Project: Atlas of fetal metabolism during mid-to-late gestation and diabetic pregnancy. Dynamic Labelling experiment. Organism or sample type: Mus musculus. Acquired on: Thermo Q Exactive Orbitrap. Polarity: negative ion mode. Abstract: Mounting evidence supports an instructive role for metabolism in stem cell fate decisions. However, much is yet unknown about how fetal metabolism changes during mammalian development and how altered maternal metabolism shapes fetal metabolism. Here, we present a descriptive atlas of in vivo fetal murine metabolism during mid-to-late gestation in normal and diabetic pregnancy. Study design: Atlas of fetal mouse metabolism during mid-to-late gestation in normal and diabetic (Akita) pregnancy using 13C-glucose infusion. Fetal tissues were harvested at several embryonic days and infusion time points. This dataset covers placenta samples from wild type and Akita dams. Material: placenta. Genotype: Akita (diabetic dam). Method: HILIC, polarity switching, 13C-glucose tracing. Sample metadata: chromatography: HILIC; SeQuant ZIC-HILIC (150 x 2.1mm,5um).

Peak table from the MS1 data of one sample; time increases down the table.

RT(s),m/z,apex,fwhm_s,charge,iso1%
288,729.2190,5.0e4,15,-,-
288,534.1659,4.9e4,18,-,-
288,252.0218,4.5e4,14,-,-
288,667.2188,4.4e4,18,-,-
288,634.1221,3.9e4,17,-,-
288,116.0755,3.8e4,14,-,-
288,168.0400,3.6e4,17,-,-
288,846.2976,3.4e4,15,-,-
288,212.0293,3.1e4,20,-,-
288,455.0432,3.0e4,20,-,-
288,443.1223,2.8e4,24,-,-
288,127.0134,2.8e4,18,-,-
288,244.9307,2.8e4,15,-,-
288,572.1215,2.7e4,18,-,-
288,192.1016,2.7e4,33,-,-
288,434.2101,2.6e4,12,-,-
288,395.1056,2.5e4,15,-,-
288,242.0036,2.3e4,17,-,-
288,249.0456,2.2e4,12,-,-
288,166.0165,2.1e4,47,-,-
288,210.9853,2.1e4,15,-,-
288,201.0758,2.0e4,108,-,-
288,116.0775,1.9e4,14,-,-
288,184.1076,1.8e4,18,-,-
288,101.0705,1.8e4,21,-,-
288,262.1438,1.8e4,49,-,-
288,208.0966,1.8e4,101,-,-
288,215.0913,1.7e4,23,-,-
288,223.9930,1.6e4,15,-,-
288,242.1135,1.5e4,17,-,-
291,253.0182,1.8e5,14,-,-
291,118.0494,9.4e4,27,-,-
291,377.9831,8.1e4,20,-,-
291,433.1921,7.1e4,39,1,19
291,550.1400,6.2e4,20,-,-
291,271.9934,5.9e4,23,-,-
291,253.9828,5.3e4,23,-,-
291,650.0960,5.2e4,17,-,-
291,389.0719,4.7e4,20,-,-
291,127.0498,4.2e4,56,-,-
291,517.0431,4.0e4,20,-,-
291,262.9028,3.7e4,20,-,-
291,307.0831,3.6e4,15,-,-
291,201.0867,3.2e4,20,-,-
291,278.0012,2.9e4,30,-,-
291,767.1747,2.7e4,11,-,-
291,235.0074,2.7e4,11,-,-
291,239.9670,2.6e4,17,-,-
291,156.0647,2.6e4,43,-,-
291,266.9520,2.5e4,20,-,-
291,197.8960,2.5e4,14,-,-
291,227.1026,2.5e4,91,-,-
291,751.1998,2.4e4,15,-,-
291,417.9366,2.1e4,11,-,-
291,471.0171,2.1e4,11,-,-
291,165.0630,2.0e4,15,-,-
291,213.0271,1.9e4,15,-,-
291,281.0510,1.9e4,15,-,-
291,226.9591,1.8e4,14,-,-
291,226.1074,1.8e4,101,-,-
291,143.0447,1.8e4,17,-,-
291,147.9403,1.7e4,17,-,-
291,306.0753,1.6e4,26,-,-
294,353.9387,1.7e5,24,-,-
294,337.9649,1.5e5,30,-,-
294,415.9389,1.0e5,20,-,-
294,103.0386,8.2e4,30,-,-
294,188.9807,7.8e4,15,-,-
294,246.1084,7.0e4,21,-,-
294,108.0188,6.5e4,18,-,-
294,293.9755,6.4e4,23,-,-
294,533.0172,6.4e4,20,-,-
294,399.9649,5.5e4,23,-,-
294,152.0217,5.3e4,15,-,-
294,309.9493,3.9e4,20,-,-
294,188.9016,3.8e4,66,-,-
294,355.9365,3.7e4,17,-,-
294,145.0502,3.5e4,104,-,-
294,321.9910,3.5e4,30,-,-
294,570.9731,3.1e4,12,-,-
294,554.9985,2.9e4,12,-,-
294,72.9917,2.7e4,33,-,-
294,348.8971,2.5e4,12,-,-
294,339.9626,2.4e4,14,-,-
294,161.0553,2.3e4,18,-,-
294,170.0808,2.2e4,62,-,-
294,265.8839,2.1e4,23,-,-
294,275.9521,1.8e4,17,-,-
297,453.8946,5.2e4,18,-,-
297,235.1201,4.9e4,140,-,-
297,437.9206,4.4e4,15,-,-
297,338.1079,4.0e4,24,-,-
297,263.8710,3.3e4,27,-,-
297,375.9206,2.8e4,23,-,-
297,90.9344,2.5e4,27,-,-
297,343.1132,2.4e4,17,-,-
297,515.8945,2.4e4,12,-,-
297,236.1042,1.8e4,111,-,-
297,94.9760,1.7e4,41,-,-
297,197.0919,1.5e4,18,-,-
